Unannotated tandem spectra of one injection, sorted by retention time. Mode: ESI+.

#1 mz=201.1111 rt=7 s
high	183.0734,129.0328
mid	111.0908,168.9996
low	147.0479,173.0828,155.1159,165.1497,157.0070

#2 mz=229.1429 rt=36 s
high	211.1575,147.0821
mid	129.1004,193.1273
low	111.0987,141.1712,101.1262,197.0426,183.0911

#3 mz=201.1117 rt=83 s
high	129.0762,183.0908
mid	111.1045,169.0021
low	147.0562,173.0090,101.1044,165.1090,155.0148,156.9948

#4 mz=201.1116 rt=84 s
high	129.0702,183.1385
mid	111.0842,169.0282
low	147.0909,173.1276,101.0869,155.0469,165.1841,156.9901

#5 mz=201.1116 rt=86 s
high	129.0563,183.0735
mid	111.1037,169.0123
low	147.0452,155.0667,173.0062,101.0851,165.0916,153.0940

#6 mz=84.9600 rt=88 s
high	57.0704,67.0983
mid	59.0613
low	66.0791

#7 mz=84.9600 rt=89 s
high	57.0981,67.0958
mid	55.1351
low	71.1656

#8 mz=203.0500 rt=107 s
high	143.0420
mid	83.0637,81.0347
low	185.1005,175.1460,135.0975,167.0028,144.9914

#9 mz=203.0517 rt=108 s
high	129.1154,143.0867
mid	185.0312,112.1518
low	82.9795,80.9434,159.1584

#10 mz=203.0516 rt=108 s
high	142.9842
mid	185.0829,112.1244
low	113.1409,83.0435

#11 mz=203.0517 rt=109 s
high	143.1071,129.1222
low	185.1016,159.1167,113.0556

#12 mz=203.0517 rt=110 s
high	143.0326
mid	185.1007
low	170.9773

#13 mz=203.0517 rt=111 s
high	143.1473
mid	185.0566
low	184.1040,83.0265,146.1414

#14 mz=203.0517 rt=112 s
high	143.0791,185.0743
mid	129.1485,174.9650
low	113.0306,159.0358,88.0312,186.1467,139.0210,82.9605

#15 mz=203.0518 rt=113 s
high	143.1397
mid	185.0922,113.1241,88.0275,186.0691,158.0085
low	105.0441,159.0794,117.0654,161.0368

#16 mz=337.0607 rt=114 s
high	203.0587,247.0785,204.0042,217.0812,279.1199
mid	175.0580,233.0782,291.0764,221.0589,293.1405

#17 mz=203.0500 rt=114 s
high	142.9510,185.0732
mid	88.0550,160.1438,186.0259,116.9873,175.1167,105.0863,159.0575
low	167.1193

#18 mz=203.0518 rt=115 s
high	143.0364
mid	160.1223,88.0802,186.0505,117.1439,185.0414,175.0338
low	113.1443,159.1531,172.9735

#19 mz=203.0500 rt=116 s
high	158.1214,116.1214,143.0350,88.1144,172.1658
mid	186.0182,185.1187,159.9314,129.1149,117.0614

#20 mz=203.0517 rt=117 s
high	172.1394,158.1936,116.1397,88.1172
mid	143.0065,185.0935,186.1309
low	160.0141,105.1253,117.1554

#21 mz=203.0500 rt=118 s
high	172.1189,158.1080,133.1493,116.0870
mid	88.0869,185.2059,115.0909,143.0218
low	70.0560,186.1741

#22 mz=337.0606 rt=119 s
high	203.0944,247.1340,204.0265,217.0830,279.1277
mid	175.0870,233.1002,291.1086,221.0794,293.1360

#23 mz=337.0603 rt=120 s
high	203.1070,247.1185,204.0446,217.0947,279.1263
mid	175.0567,233.0659,291.1242,293.1819,221.0888

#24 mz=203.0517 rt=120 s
high	185.2051,143.0584,116.1181
mid	186.2411,113.1401
low	83.0554,160.0335,117.0525,105.0263,157.0529

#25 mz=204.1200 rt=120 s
high	85.0577,145.0490
low	144.1422

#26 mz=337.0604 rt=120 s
high	203.0793,247.1283,204.0273,217.0817,279.1234
mid	175.0743,233.0762,291.1186,221.0971,293.1708

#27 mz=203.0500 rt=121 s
high	185.1782,143.0206,158.1982,172.1595
mid	88.1156,100.1167,160.0995,186.1350,133.1432,83.0621

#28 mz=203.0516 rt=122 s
high	172.0774,143.0350,185.0323
mid	186.1076,160.0939,158.1605,133.1202,115.1034,129.1506,126.1038

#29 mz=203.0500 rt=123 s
high	143.1186,172.1662,158.1748,185.2152
mid	125.1228,159.0812,185.9271,133.1496
low	160.1308,125.9919

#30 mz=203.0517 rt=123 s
high	143.0894,172.1415,185.1321
mid	100.1219,158.1180,133.0993
low	186.0047,113.0167,160.0298,70.0726

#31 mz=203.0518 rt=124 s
high	143.1262,185.1143,158.2018,116.1526
mid	115.1279,186.1983,105.0925,129.1418,159.9994,157.0304

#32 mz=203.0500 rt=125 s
high	143.0946,172.1275,185.1099,88.0580,158.1928,186.0326
mid	116.0927,160.0051,100.1000,175.1662

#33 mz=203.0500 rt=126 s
high	172.2083,142.9646,158.1482,185.1871
mid	116.1145,186.0790,175.1033,133.1718
low	160.0156,113.0940

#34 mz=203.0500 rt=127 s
high	143.1332,172.0935,185.0883
mid	186.1082,88.1004,132.0973,160.1529,125.1446,117.0791,105.0883

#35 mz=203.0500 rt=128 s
high	143.1281,172.1257,185.0698
mid	116.1494,186.1121,133.1664,100.1228,83.0494,159.9739,188.1876

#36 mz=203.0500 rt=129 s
high	143.0729,172.1169,158.1532,88.1146,160.1162,133.1658,185.0773
mid	115.0470,186.0450
low	105.1235

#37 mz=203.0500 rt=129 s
high	143.0442,172.1622,185.1831,158.1189
mid	186.1287,175.1011,100.1274,133.1471,160.1046,117.0811

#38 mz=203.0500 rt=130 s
high	143.0579,185.1734,172.1422
mid	133.0477,158.2056,116.1461,159.9594,185.8956,105.0717,188.0017

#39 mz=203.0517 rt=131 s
high	143.1444,172.1754,185.1507,116.1154
mid	133.1548,186.1058,160.0726,115.1379,159.2063,132.1109

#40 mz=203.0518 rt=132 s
high	185.1374,88.0999,143.1009
mid	160.0089,186.1116,175.1104
low	105.0627,113.1363,171.1416,159.1538

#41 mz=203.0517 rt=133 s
high	158.1679,143.0805,172.1845,88.1094
mid	185.1008,186.0605,133.1562,160.0823,117.0650,132.0206

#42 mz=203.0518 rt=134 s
high	143.0742,172.1294
mid	158.1351,88.0627,115.0728,100.1365,116.1408,186.0376,185.1243,133.0429

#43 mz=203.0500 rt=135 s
high	143.0092,172.0879,88.1223
mid	158.0655,185.1117,100.1216,116.1367,186.0307,159.9489,114.0587

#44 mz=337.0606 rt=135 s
high	203.0815,247.1216,204.0253,217.0976,279.1352
mid	175.0670,233.0821,221.0998,291.1193,293.1267

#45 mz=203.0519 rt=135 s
high	172.0601,143.0888,158.0904,88.1084,116.1313,100.0618,185.1616,185.9496
mid	133.1393,125.1457

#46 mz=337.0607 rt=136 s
high	203.0743,247.0860,204.0090,217.0656,279.1195
mid	175.0558,233.0529,293.1057,221.0532,291.0852

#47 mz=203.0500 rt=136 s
high	185.1709,172.1718,116.0429,143.0221,158.1159,88.0499
mid	186.0963,174.9565,160.0490,188.0412

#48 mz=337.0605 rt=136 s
high	203.1139,247.1237,204.0455,217.0813,279.1197
mid	175.0973,233.1039,293.1695,221.0876
low	291.1149

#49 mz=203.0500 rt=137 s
high	143.0633,185.0963,172.1665,132.9970,158.1332
mid	116.1355,160.0959,117.1207,186.0099,175.1302

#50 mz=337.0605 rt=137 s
high	203.1258,247.1374,204.0373,279.1360,217.0784
mid	175.0752,233.1316,221.0919,293.1930,291.1381

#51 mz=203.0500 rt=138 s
high	158.1183,172.1493,185.1475,143.0956,88.1060,160.1336,133.1542,186.1114
mid	100.1102,175.0630

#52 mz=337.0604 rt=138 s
high	203.0888,247.0988,204.0168,217.0752,279.1223
mid	175.0597,233.1248,221.0614,293.1293
low	291.1097

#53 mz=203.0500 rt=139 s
high	143.1098,172.1384,185.2349,116.0658,158.1261,100.1234
mid	186.1285,159.9886,175.1928,104.9869

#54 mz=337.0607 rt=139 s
high	203.0831,247.0771,204.0171,217.0718,279.1228
mid	175.0561,233.0695,221.0506,293.1552,291.0919

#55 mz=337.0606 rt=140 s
high	203.1077,247.1319,204.0356,217.0719,279.1248
mid	175.1017,233.1181,221.1044,293.1716,291.1322

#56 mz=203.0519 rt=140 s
high	142.9952,172.2099,158.1613,185.0572,100.0943,116.0977
mid	160.1138,175.0932,117.0493,186.0609

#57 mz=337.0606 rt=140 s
high	203.1086,247.1143,204.0234,217.0669,279.1310
mid	175.0643,233.0729,293.1323,221.1126
low	291.1198

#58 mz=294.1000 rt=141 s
high	160.0611,161.0485
mid	132.0949,248.1087,133.0680
low	247.0996

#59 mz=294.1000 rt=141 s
high	160.0459,161.0330
mid	132.0832,248.1337,133.0649
low	247.1191

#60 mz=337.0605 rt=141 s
high	203.0608,247.1068,204.0011,217.0825,279.1367
mid	175.0657,233.0772,293.1246,221.0473
low	291.1277

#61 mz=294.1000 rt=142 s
high	160.0639,161.0318
mid	132.0862,248.0968,133.0840
low	247.0908

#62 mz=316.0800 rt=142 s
high	239.1676
mid	256.2538,271.1658,211.1555,253.2254,154.1219,195.1472,156.1569,225.1730
low	163.2051

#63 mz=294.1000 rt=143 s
high	160.0801,161.0681
mid	132.0985,248.1392,133.1079
low	247.1369

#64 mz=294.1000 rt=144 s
high	160.0372,161.0687
mid	132.0857
low	248.0941,133.0706,247.1313

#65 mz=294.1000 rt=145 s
high	160.0909,161.0596
mid	132.0725
low	248.1234,133.0838,247.1317

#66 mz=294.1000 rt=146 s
high	160.0656,161.0489
mid	132.1019
low	248.1352,133.0813,247.1505

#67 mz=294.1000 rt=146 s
high	160.0452,161.0379
mid	132.0736
low	133.0782,248.1503,247.1346

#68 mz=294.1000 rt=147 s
high	160.0633,161.0526
mid	132.0816,248.1644
low	133.0921,247.1193

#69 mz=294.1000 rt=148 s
high	160.0775,161.0459
mid	132.0610,248.1277
low	133.1011,247.1678

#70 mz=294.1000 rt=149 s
high	160.1116,161.0802
mid	132.1419
low	248.1976,133.1112,247.1599

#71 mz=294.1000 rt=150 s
high	160.0613,161.0416
mid	132.0586,248.1074
low	133.0806,247.1218

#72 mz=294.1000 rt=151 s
high	160.0738,161.0727
mid	132.0962,248.1315
low	133.0904,247.1163

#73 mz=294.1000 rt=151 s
high	160.0323,161.0430
mid	132.0545,248.1177,133.0686
low	247.1190

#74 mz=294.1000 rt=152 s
high	160.1305,161.1072
mid	132.1144,248.2024
low	133.1181,247.1850

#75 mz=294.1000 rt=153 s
high	160.0799,161.0544
mid	132.0769,248.1568,133.0857
low	247.1398

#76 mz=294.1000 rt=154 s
high	160.1181,161.0628
mid	132.1194,248.1655,133.0714
low	247.1777

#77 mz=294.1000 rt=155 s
high	160.0840,161.0609
mid	132.1192,248.1789
low	133.0956,247.1614

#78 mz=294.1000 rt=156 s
high	160.0648,161.0508
mid	132.0736,248.1167
low	133.0555,247.1020

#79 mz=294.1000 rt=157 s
high	160.0866,161.0387
mid	132.0822,248.1604
low	133.0666,247.1271

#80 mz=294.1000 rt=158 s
high	160.1025,161.0713
mid	132.0909,248.0983,133.0965
low	247.1373

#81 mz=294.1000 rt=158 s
high	160.0572,161.0486
mid	132.0748,248.0954
low	133.0766,247.1119

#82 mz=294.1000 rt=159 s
high	160.0481,161.0578
mid	132.0934,248.1398
low	247.1320,133.0513

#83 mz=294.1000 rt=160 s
high	160.0850,161.0717
mid	132.0947,248.1484,133.0908
low	247.1518

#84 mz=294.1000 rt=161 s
high	160.1218,161.0688
mid	132.1095,248.1668
low	133.0801,247.1342

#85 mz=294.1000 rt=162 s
high	160.1108,161.0832
mid	132.1238,248.1864
low	133.1076,247.1554

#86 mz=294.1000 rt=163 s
high	160.0583,161.0397
mid	132.0523
low	248.1401,133.0546,247.0908

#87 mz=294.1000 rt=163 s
high	160.1049,161.0970
mid	132.1157,248.1698,133.0939
low	247.1755

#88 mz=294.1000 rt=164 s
high	160.0750,161.0569
mid	132.0943,248.1271
low	133.0753,247.1228

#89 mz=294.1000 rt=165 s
high	160.1061,161.0903
mid	132.1150,248.1589,133.1297
low	247.1967

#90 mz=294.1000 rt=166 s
high	160.0918,161.0513
mid	132.0710,248.0957
low	133.0865,247.1423

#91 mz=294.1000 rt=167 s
high	160.0971,161.0826
mid	132.1188,248.1265
low	133.1347,247.1743

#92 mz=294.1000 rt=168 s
high	160.0486,161.0424
mid	132.0807
low	133.0724,248.1126,247.1242

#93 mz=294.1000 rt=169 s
high	160.0910,161.0677
mid	132.1250
low	248.1338,133.1232,247.1359

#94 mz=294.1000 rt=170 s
high	160.0654,161.0619
mid	132.0956,248.1436
low	133.1102,247.1255

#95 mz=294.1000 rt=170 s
high	160.0538,161.0389
mid	132.0684
low	133.0618,248.1076,247.1052

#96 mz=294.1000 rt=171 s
high	160.0664,161.0704
mid	132.1010
low	133.1121,248.1736,247.1609

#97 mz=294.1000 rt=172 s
high	160.0888,161.0636
mid	132.1163,248.1432
low	133.1062,247.1294

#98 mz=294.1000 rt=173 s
high	160.0726,161.0864
mid	132.0973,248.1841
low	133.1537,247.1378

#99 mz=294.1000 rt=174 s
high	160.0463,161.0741
mid	132.0917,248.1189,133.1130
low	247.1717

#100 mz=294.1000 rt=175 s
high	160.0716,161.0619
mid	132.0848,248.1025
low	133.0892,247.1581

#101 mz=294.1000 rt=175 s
high	160.0800
mid	161.0280,132.0832
low	247.1135,248.1622,133.0607

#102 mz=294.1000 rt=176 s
high	160.0656,161.0498
mid	132.0487,248.1177,133.0654
low	247.1407

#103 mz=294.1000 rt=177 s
high	160.0973,161.0836
mid	132.1320,248.1155,133.0792
low	247.1435

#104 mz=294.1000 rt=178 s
high	160.0721,161.0308
mid	132.0833,248.1229
low	133.0930,247.1599

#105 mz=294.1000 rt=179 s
high	160.0835,161.0576
mid	132.1038,248.1042
low	133.0766,247.1264

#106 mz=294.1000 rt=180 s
high	160.0615,161.0746
mid	132.1180
low	247.1576,248.1634,133.1130

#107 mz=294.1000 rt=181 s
high	160.0911,161.0612
mid	132.0878,248.1626,133.0878
low	247.1411

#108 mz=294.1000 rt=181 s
high	160.0620,161.0429
mid	132.0954,248.1248
low	133.0798,247.1542

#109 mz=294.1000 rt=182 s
high	160.0780,161.0605
mid	132.1159
low	248.1526,247.1613,133.0975

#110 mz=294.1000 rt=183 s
high	160.1002,161.0658
mid	132.1190
low	248.1351,247.1122,133.1207

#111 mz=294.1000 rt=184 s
high	160.0845,161.0761
mid	132.1004
low	248.1176,133.1051,247.1535

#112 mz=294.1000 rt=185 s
high	160.0814,161.0492
mid	132.0845
low	248.1253,133.1011,247.1385

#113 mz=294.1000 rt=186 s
high	160.0377,161.0376
mid	132.0760,248.1008,133.0905
low	247.0843

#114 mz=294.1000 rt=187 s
high	160.0452,161.0380
mid	132.0891,248.1462
low	133.0945,247.1267

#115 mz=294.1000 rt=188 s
high	160.0914,161.0710
mid	132.1092,248.1523
low	133.0833,247.1418

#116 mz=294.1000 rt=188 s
high	160.1095,161.0728
mid	132.1293,248.1241
low	133.1207,247.1639

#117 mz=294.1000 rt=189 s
high	160.0848,161.0565
mid	132.0903,248.1190
low	133.0763,247.0764

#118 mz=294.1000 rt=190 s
high	160.0787,161.0557
mid	132.0773,248.1248,133.0697
low	247.0927

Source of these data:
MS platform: LTQ Orbitrap Velos (Thermo Scientific)
Preparation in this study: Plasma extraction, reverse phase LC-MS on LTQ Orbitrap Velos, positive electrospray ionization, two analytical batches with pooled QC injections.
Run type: pooled QC
Title: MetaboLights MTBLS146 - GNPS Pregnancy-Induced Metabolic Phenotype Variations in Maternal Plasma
